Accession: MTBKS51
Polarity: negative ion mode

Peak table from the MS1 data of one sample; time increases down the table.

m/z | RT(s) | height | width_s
565.041 | 126 | 1.7e1 | 5
1079.832 | 126 | 1.6e1 | 8
1232.844 | 126 | 1.4e1 | 5
1773.033 | 126 | 1.2e1 | 4
190.926 | 126 | 6.1e0 | 6
162.885 | 127 | 7.1e0 | 3
178.981 | 127 | 6.7e0 | 7
206.984 | 127 | 1.3e1 | 5
1926.597 | 127 | 1.1e1 | 5
1324.406 | 127 | 8.1e0 | 5
1638.453 | 127 | 3.0e0 | 5
1692.501 | 128 | 8.1e0 | 4
1772.967 | 130 | 9.1e0 | 3
115.916 | 130 | 4.1e0 | 5
685.168 | 130 | 1.8e1 | 4
777.224 | 130 | 1.6e1 | 4
229.017 | 131 | 4.1e0 | 4
1473.960 | 132 | 6.1e0 | 4
664.032 | 132 | 1.0e1 | 6
134.862 | 132 | 9.1e0 | 4
103.919 | 132 | 8.1e0 | 7
447.987 | 133 | 2.0e1 | 3
113.022 | 133 | 1.4e1 | 14
161.043 | 133 | 3.5e1 | 7
1014.293 | 134 | 8.1e0 | 5
1320.927 | 134 | 7.1e0 | 3
183.011 | 135 | 2.0e1 | 5
146.932 | 135 | 7.9e0 | 3
1321.393 | 136 | 8.1e0 | 3
414.008 | 136 | 5.6e0 | 4
1167.356 | 137 | 7.1e0 | 4
137.010 | 137 | 4.6e1 | 3
461.955 | 137 | 1.0e1 | 4
565.032 | 138 | 1.8e1 | 4
1627.010 | 138 | 1.1e1 | 3
1392.445 | 138 | 3.0e0 | 4
620.052 | 139 | 9.1e0 | 3
1086.823 | 139 | 5.1e0 | 4
147.062 | 140 | 4.5e1 | 3
590.022 | 140 | 2.2e1 | 4
103.042 | 140 | 5.1e0 | 3
1240.352 | 140 | 5.1e0 | 5
103.919 | 141 | 9.2e0 | 2
116.926 | 143 | 1.8e1 | 6
102.946 | 143 | 1.6e1 | 17
611.141 | 144 | 3.7e1 | 10
160.892 | 144 | 4.1e0 | 5
400.064 | 144 | 1.3e1 | 3
163.038 | 145 | 4.2e1 | 3
1480.924 | 145 | 4.1e0 | 4
161.042 | 148 | 3.3e1 | 4
101.024 | 148 | 1.4e1 | 2
325.045 | 148 | 8.6e0 | 3
356.987 | 149 | 4.8e1 | 4
183.013 | 149 | 1.6e1 | 18
402.977 | 149 | 1.5e1 | 2
113.024 | 149 | 1.3e1 | 5
565.042 | 151 | 1.4e1 | 4
101.935 | 151 | 4.1e0 | 5
160.889 | 153 | 7.8e0 | 5
117.930 | 153 | 7.7e0 | 3
218.863 | 153 | 7.1e0 | 5
116.925 | 153 | 2.1e1 | 6
102.950 | 154 | 1.3e1 | 10
112.986 | 154 | 4.1e0 | 5
465.040 | 155 | 3.9e1 | 3
867.971 | 155 | 1.9e1 | 3
506.947 | 155 | 1.8e1 | 6
554.920 | 155 | 9.1e0 | 4
128.930 | 155 | 4.1e0 | 5
493.014 | 155 | 3.5e1 | 3
908.028 | 155 | 1.3e1 | 2
145.934 | 155 | 4.1e0 | 4
530.908 | 155 | 4.1e0 | 2
152.894 | 156 | 2.2e1 | 4
507.032 | 156 | 1.1e1 | 4
543.903 | 156 | 7.1e0 | 3
434.002 | 157 | 3.4e1 | 4
412.037 | 157 | 6.1e0 | 5
565.045 | 158 | 1.5e1 | 7
206.971 | 158 | 1.2e1 | 4
150.905 | 158 | 3.0e0 | 6
403.045 | 159 | 2.4e1 | 5
611.144 | 159 | 2.1e1 | 7
114.052 | 159 | 1.1e1 | 6
153.017 | 160 | 4.4e1 | 3
720.028 | 160 | 2.3e1 | 3
161.044 | 160 | 1.4e1 | 4
175.063 | 160 | 6.1e0 | 5
323.097 | 161 | 1.4e1 | 4
711.092 | 161 | 5.6e1 | 3
404.979 | 161 | 1.9e1 | 4
133.048 | 161 | 1.0e1 | 4
424.028 | 162 | 7.9e0 | 3
173.876 | 162 | 8.9e0 | 4
218.103 | 163 | 3.6e1 | 3
146.929 | 163 | 8.1e0 | 8
162.983 | 164 | 8.8e0 | 5
170.831 | 164 | 4.1e0 | 4
178.044 | 165 | 3.0e0 | 5
138.054 | 166 | 5.6e1 | 4
164.894 | 166 | 3.0e0 | 4
136.873 | 166 | 4.1e0 | 4
134.867 | 167 | 6.1e0 | 5
103.916 | 168 | 8.4e0 | 4
555.163 | 170 | 1.0e1 | 3
565.053 | 170 | 9.1e0 | 3
452.026 | 171 | 2.8e1 | 4
116.926 | 171 | 1.9e1 | 10
833.293 | 171 | 1.1e1 | 5
112.980 | 171 | 4.1e0 | 4
436.036 | 171 | 4.8e1 | 2
118.992 | 171 | 7.1e0 | 3
197.046 | 172 | 5.0e1 | 3
354.089 | 172 | 1.8e1 | 3
367.020 | 172 | 7.8e0 | 4
160.892 | 172 | 5.1e0 | 4
173.869 | 174 | 6.7e0 | 7
103.915 | 174 | 9.6e0 | 3
146.933 | 174 | 9.1e0 | 7
181.901 | 175 | 3.0e0 | 3
931.246 | 175 | 3.0e0 | 5
137.007 | 175 | 5.7e1 | 53
183.012 | 175 | 2.2e1 | 4
570.201 | 176 | 4.1e0 | 3
569.181 | 177 | 1.6e1 | 4
118.989 | 178 | 8.1e0 | 5
136.870 | 178 | 4.1e0 | 5
180.860 | 178 | 4.1e0 | 4
407.030 | 179 | 3.0e0 | 4
406.021 | 180 | 7.1e0 | 3
1153.401 | 181 | 2.1e1 | 2
183.016 | 181 | 1.8e1 | 8
132.874 | 181 | 8.1e0 | 4
353.089 | 181 | 3.0e0 | 2
134.867 | 181 | 1.0e1 | 6
191.009 | 181 | 4.1e0 | 3
102.947 | 182 | 1.9e1 | 12
152.896 | 185 | 2.9e1 | 4
816.044 | 186 | 4.7e1 | 5
888.134 | 186 | 3.3e1 | 3
651.989 | 186 | 3.0e1 | 5
882.059 | 186 | 3.0e1 | 4
242.015 | 186 | 5.3e1 | 4
503.996 | 186 | 5.3e1 | 3
857.092 | 186 | 5.0e1 | 4
422.765 | 186 | 4.8e1 | 4
406.033 | 186 | 4.7e1 | 5
1284.090 | 186 | 3.8e1 | 4
1182.194 | 186 | 3.0e1 | 3
1763.114 | 186 | 1.5e1 | 3
873.059 | 187 | 5.1e1 | 3
340.091 | 187 | 4.6e1 | 4
1279.166 | 187 | 4.2e1 | 3
1329.069 | 187 | 3.5e1 | 4
1343.104 | 187 | 3.0e1 | 2
1165.199 | 187 | 2.8e1 | 3
859.083 | 187 | 2.7e1 | 3
883.046 | 187 | 2.4e1 | 3
453.017 | 187 | 2.3e1 | 3
145.048 | 187 | 2.2e1 | 2
996.980 | 187 | 1.5e1 | 4
994.973 | 187 | 4.9e1 | 4
1302.087 | 187 | 4.1e1 | 3
515.985 | 187 | 2.5e1 | 4
275.995 | 187 | 1.6e1 | 6
905.011 | 188 | 3.5e1 | 5
901.009 | 188 | 2.4e1 | 5
279.970 | 188 | 1.3e1 | 4
346.812 | 188 | 1.1e1 | 5
904.019 | 188 | 1.9e1 | 3
949.003 | 188 | 1.4e1 | 5
247.841 | 188 | 1.0e1 | 4
490.004 | 189 | 2.3e1 | 4
547.920 | 189 | 1.3e1 | 6
472.958 | 189 | 5.0e1 | 3
521.935 | 189 | 3.3e1 | 3
516.964 | 189 | 2.3e1 | 3
424.332 | 189 | 6.0e0 | 4
490.973 | 190 | 3.5e1 | 4
605.163 | 192 | 2.4e1 | 3
494.066 | 192 | 2.3e1 | 3
138.010 | 192 | 4.1e0 | 5
371.096 | 193 | 2.3e1 | 4
134.986 | 195 | 9.1e0 | 7
116.925 | 196 | 2.2e1 | 3
206.976 | 196 | 1.3e1 | 4
103.920 | 196 | 8.1e0 | 4
486.037 | 197 | 2.9e1 | 3
477.978 | 197 | 3.0e0 | 3
102.948 | 198 | 1.7e1 | 6
552.189 | 198 | 4.5e1 | 3
611.130 | 198 | 1.2e1 | 7
306.070 | 199 | 1.1e1 | 3
172.833 | 199 | 1.1e1 | 7
159.889 | 199 | 6.0e0 | 4
654.163 | 200 | 1.8e1 | 3
102.945 | 201 | 1.8e1 | 3
118.995 | 201 | 7.1e0 | 5
563.023 | 202 | 3.6e1 | 4
